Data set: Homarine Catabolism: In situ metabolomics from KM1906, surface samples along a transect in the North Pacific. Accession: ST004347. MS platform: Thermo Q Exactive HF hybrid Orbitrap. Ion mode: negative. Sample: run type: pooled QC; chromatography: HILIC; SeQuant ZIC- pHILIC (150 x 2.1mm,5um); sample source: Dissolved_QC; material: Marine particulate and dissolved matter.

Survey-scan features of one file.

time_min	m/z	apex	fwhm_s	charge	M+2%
17.85	164.046	9.1e4	18	-	-
17.86	316.832	7.3e4	20	-	-
17.88	378.844	3.2e5	21	-	-
17.88	420.843	3.1e5	12	-	-
17.88	257.866	1.8e5	10	-	-
17.88	205.997	1.1e5	14	-	-
17.88	341.870	6.7e4	5	-	-
17.89	61.998	2.2e5	13	-	-
17.89	298.859	1.8e5	8	-	-
17.89	157.011	1.0e5	21	-	-
17.89	276.848	9.9e4	14	-	-
17.89	93.019	9.8e4	8	-	-
17.89	294.850	9.3e4	13	-	-
17.89	174.937	8.2e4	9	-	-
17.89	290.843	6.5e4	9	-	-
17.89	250.871	5.4e4	6	-	-
17.89	128.034	4.4e4	14	-	-
17.91	544.738	2.4e5	11	-	-
17.91	376.837	2.3e5	7	-	-
17.91	279.847	1.9e5	9	-	-
17.91	212.132	1.1e5	86	-	-
17.91	498.821	1.0e5	8	-	-
17.91	227.296	1.0e5	16	-	-
17.91	362.841	8.0e4	10	-	-
17.91	538.814	7.6e4	21	-	-
17.91	399.797	7.0e4	9	-	-
17.91	283.630	6.2e4	17	-	-
17.91	262.878	5.9e4	7	-	-
17.91	71.013	5.9e4	55	-	-
17.91	61.026	5.1e4	11	-	-
17.92	268.857	2.2e5	12	-	-
17.92	342.866	1.7e5	13	-	-
17.92	419.848	9.6e4	10	-	-
17.92	410.789	8.1e4	9	-	-
17.92	538.722	7.6e4	9	-	-
17.92	298.830	5.9e4	14	-	-
17.94	566.719	1.7e5	14	-	-
17.94	276.840	1.1e5	15	-	-
17.95	456.822	1.1e5	20	-	-
17.95	252.915	9.4e4	12	-	-
